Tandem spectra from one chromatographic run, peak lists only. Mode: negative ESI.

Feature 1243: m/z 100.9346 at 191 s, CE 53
51.6090 (30); 60.8385 (33); 70.8316 (35); 90.3269 (33); 100.9348 (100)

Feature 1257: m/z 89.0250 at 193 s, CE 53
71.0139 (2); 87.0091 (2); 89.0251 (100)

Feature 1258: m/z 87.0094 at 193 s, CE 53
51.5330 (6); 54.5378 (6); 59.0136 (8); 80.1201 (9); 82.1217 (7);
82.7716 (7); 87.0093 (100)

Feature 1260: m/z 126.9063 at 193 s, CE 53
82.9465 (1); 126.9065 (100)

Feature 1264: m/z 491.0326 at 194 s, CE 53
53.9079 (60); 118.9956 (61); 121.0664 (69); 165.0563 (100); 181.1795 (61);
201.9902 (59); 245.0130 (89)

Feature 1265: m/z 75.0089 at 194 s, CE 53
62.1549 (18); 75.0089 (100)

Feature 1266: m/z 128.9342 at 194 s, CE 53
52.4556 (27); 54.7666 (25); 58.5124 (26); 61.3450 (27); 65.9253 (31);
74.8173 (32); 76.1531 (28); 84.9437 (100)

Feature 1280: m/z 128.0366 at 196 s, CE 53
52.9024 (59); 63.0417 (65); 79.9164 (66); 84.9438 (100); 91.9747 (85);
101.8611 (70)

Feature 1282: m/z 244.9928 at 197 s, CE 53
79.9577 (31); 92.0275 (4); 93.0353 (3); 106.0437 (17); 119.0516 (100);
121.0309 (25); 121.0673 (65); 163.0414 (6); 165.0568 (63)

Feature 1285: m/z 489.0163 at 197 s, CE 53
91.9750 (43); 119.0516 (100); 163.0408 (44); 211.9510 (32)

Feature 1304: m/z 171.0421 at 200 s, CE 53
59.5372 (10); 80.3900 (10); 100.0415 (100); 127.0532 (16); 149.8241 (11);
150.2638 (12)

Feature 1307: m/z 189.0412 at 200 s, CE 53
71.0138 (39); 76.0109 (45); 91.9730 (82); 99.0100 (100); 125.9128 (48);
129.0207 (82)

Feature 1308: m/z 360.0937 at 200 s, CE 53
58.0531 (34); 61.9883 (100); 104.1280 (39); 177.7997 (41)

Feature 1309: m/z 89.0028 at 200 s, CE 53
71.0139 (100); 87.0093 (66)

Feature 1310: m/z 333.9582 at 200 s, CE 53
51.2707 (26); 58.7741 (22); 64.1840 (27); 66.8702 (32); 67.5553 (28);
72.3950 (28); 78.1616 (33); 91.9772 (38); 116.5842 (32); 126.9063 (100);
140.8269 (33); 144.2949 (32)

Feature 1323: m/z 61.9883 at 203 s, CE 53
61.9883 (100)

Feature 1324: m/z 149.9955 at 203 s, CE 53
51.2147 (57); 63.4251 (57); 66.3473 (73); 75.1991 (51); 149.9958 (100)

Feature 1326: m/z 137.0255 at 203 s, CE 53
65.0395 (5); 93.0355 (100); 137.0257 (7)

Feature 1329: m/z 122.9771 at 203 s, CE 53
79.9576 (100); 91.9742 (6); 94.9817 (20); 122.9771 (29)

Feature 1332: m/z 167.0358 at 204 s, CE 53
90.9258 (14); 106.1400 (17); 108.0228 (88); 138.9553 (17); 146.9273 (16);
152.0122 (100); 167.0356 (21)

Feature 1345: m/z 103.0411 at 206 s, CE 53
57.0343 (29); 59.0137 (100); 73.0297 (18); 103.0412 (36)

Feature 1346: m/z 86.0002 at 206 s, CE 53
51.5751 (10); 53.3353 (9); 59.2930 (10); 67.3192 (10); 86.0001 (100)

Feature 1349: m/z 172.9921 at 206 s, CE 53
79.9579 (55); 93.0355 (100); 154.9491 (4); 172.9924 (19)

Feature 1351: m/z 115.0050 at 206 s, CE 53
69.7731 (37); 71.0139 (100); 73.6619 (37); 90.3718 (40); 91.5822 (37);
97.9321 (51); 103.8325 (51)

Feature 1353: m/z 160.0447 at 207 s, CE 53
58.0297 (100); 66.3246 (35); 75.7390 (35)

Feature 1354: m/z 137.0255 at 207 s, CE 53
66.0430 (3); 93.0354 (14); 94.0387 (100)

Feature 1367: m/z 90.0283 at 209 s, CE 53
59.9668 (1); 72.0172 (3); 77.0229 (1); 78.0772 (1); 88.0127 (1);
90.0285 (100)

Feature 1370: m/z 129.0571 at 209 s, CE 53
68.9983 (48); 84.9438 (100); 99.0095 (25); 99.9265 (27); 113.9975 (43);
129.0573 (62)

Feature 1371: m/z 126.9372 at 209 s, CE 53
82.9464 (100)

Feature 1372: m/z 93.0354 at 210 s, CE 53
65.0396 (5); 75.0241 (1); 93.0353 (100)

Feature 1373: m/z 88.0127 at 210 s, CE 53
50.8098 (27); 52.6113 (23); 88.0128 (100)

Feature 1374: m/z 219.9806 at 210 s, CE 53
93.0355 (22); 94.0389 (100); 96.0433 (3); 138.0291 (33); 140.0345 (4);
219.9801 (10)

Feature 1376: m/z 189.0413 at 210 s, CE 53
68.9981 (13); 74.0332 (9); 99.0098 (35); 100.0132 (43); 129.0209 (45);
130.0239 (100); 175.0215 (30)

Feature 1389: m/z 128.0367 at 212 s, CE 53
82.0303 (3); 84.0462 (1); 128.0367 (100)

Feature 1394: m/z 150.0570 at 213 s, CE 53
93.0355 (100); 106.0061 (4); 118.0313 (6); 150.0573 (34)

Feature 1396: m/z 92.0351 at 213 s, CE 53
58.8860 (6); 74.7908 (7); 88.6686 (7); 92.0352 (100)

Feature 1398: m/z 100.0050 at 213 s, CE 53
56.0141 (48); 81.0057 (33); 100.0051 (100)

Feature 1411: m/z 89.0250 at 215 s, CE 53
71.0139 (3); 87.0091 (2); 89.0250 (100)

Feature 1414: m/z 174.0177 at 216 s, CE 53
79.9578 (41); 91.9737 (14); 94.0386 (100); 95.9407 (9); 115.9446 (10)

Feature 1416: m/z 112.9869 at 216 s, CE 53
50.5095 (3); 55.3611 (4); 62.9701 (4); 68.9958 (100); 96.5296 (4);
102.7403 (4); 103.6588 (4); 112.9869 (6)

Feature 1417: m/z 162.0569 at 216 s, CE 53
62.9383 (5); 78.0350 (13); 134.0259 (29); 162.0572 (100)

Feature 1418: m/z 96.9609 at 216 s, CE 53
79.9577 (28); 96.9610 (100)

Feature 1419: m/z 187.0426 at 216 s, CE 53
52.9967 (4); 57.9237 (5); 91.9742 (8); 115.0221 (100); 131.9631 (6);
136.8951 (5); 138.9459 (5); 187.0428 (73)

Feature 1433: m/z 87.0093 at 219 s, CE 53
50.9482 (7); 59.0136 (10); 87.0094 (100)

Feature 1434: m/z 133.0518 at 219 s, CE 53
71.0138 (59); 72.9932 (30); 87.0095 (15); 91.9743 (36); 127.8567 (17);
133.0522 (100)

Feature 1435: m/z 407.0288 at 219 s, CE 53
91.9757 (10); 93.0355 (100); 96.9612 (9); 99.8712 (8); 104.9453 (10);
137.0256 (40); 147.0190 (10); 167.9005 (11); 176.8083 (11); 188.8356 (9);
216.9815 (25); 288.0973 (10)

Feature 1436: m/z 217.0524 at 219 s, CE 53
93.0355 (100); 96.9611 (4); 137.0257 (32)

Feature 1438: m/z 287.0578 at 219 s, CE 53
59.9238 (9); 90.0230 (10); 115.0224 (100); 207.2304 (10); 255.7403 (11);
287.0585 (52)

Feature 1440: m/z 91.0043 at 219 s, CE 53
50.9422 (92); 75.9116 (98); 77.8917 (100)

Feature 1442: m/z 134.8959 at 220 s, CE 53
99.9270 (51); 115.0225 (13); 134.8959 (100)

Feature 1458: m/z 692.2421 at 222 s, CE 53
65.0396 (3); 91.9762 (6); 93.0355 (100); 137.0256 (22); 216.9816 (6)

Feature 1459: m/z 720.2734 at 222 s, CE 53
93.0353 (100); 137.0254 (25); 216.9817 (13); 629.9598 (3)

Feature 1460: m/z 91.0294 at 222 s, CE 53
52.7208 (13); 68.7626 (13); 76.3818 (13); 91.0293 (100)

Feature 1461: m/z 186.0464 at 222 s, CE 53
91.9748 (12); 95.0238 (11); 107.0554 (10); 114.0257 (91); 116.9317 (11);
186.0463 (100)

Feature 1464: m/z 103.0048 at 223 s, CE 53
57.0343 (48); 59.0137 (100); 73.0297 (16); 89.9859 (11)

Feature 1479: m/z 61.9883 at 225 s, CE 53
61.9883 (100)

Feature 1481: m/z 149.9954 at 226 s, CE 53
93.0129 (27); 93.0355 (100); 106.0059 (56); 115.0939 (24); 120.0721 (26);
123.8568 (34); 149.9961 (53)

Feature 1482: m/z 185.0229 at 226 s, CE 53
54.8999 (72); 57.0529 (78); 69.0791 (79); 143.9396 (100)

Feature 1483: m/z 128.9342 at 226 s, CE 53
84.9435 (100); 88.1171 (37); 99.0098 (64); 113.9973 (42)

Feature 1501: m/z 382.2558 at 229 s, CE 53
61.9883 (100)

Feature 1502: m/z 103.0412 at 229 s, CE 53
57.0344 (48); 59.0137 (100); 73.0297 (22); 103.0413 (54)

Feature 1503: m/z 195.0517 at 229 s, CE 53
58.0765 (77); 65.9567 (80); 67.7824 (95); 106.6181 (100)

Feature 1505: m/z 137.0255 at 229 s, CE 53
65.0396 (8); 93.0354 (100); 137.0256 (6)

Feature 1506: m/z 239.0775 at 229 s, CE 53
57.6166 (65); 89.0253 (100); 93.6047 (68); 105.2271 (58); 126.4608 (66);
164.3513 (67); 165.5115 (62)

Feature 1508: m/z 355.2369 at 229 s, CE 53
51.0501 (5); 61.9882 (100); 91.9758 (11); 245.8173 (6)

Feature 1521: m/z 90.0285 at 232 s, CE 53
54.0924 (2); 58.1539 (2); 61.9849 (3); 90.0284 (100)

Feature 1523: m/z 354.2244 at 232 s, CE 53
61.9882 (100)

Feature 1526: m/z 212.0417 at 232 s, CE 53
50.7404 (67); 61.3996 (76); 63.2467 (81); 75.2251 (85); 78.7104 (88);
87.2909 (93); 104.3398 (100); 130.7982 (99)

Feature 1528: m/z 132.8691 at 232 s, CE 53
53.0757 (10); 91.9727 (18); 109.0549 (12); 132.8691 (100)

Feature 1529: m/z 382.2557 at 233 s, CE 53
61.9883 (100); 64.2895 (5); 75.6111 (5); 144.0990 (6); 152.5836 (5);
207.5330 (5); 305.3315 (7); 352.5067 (5)

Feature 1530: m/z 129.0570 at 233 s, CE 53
50.0349 (81); 53.5291 (100); 82.0196 (93)

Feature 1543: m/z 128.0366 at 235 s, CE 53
67.5076 (13); 68.0784 (15); 72.6800 (14); 76.8729 (15); 82.6358 (18);
91.6929 (15); 128.0366 (100)

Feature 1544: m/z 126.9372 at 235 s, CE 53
71.6275 (51); 82.9467 (97); 86.3002 (43); 91.9744 (100)

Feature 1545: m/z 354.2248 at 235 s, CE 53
61.9883 (100)

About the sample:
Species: Rattus norvegicus
Instrument: Thermo Q Exactive Orbitrap
This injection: health: chronic social isolation (depression model); time: 3 weeks treatment; treatment: vehicle (saline); material: serum; chromatography: HILIC; SeQuant ZIC-HILIC (150 x 2.1mm,5um); group: Chronic social isolation
Data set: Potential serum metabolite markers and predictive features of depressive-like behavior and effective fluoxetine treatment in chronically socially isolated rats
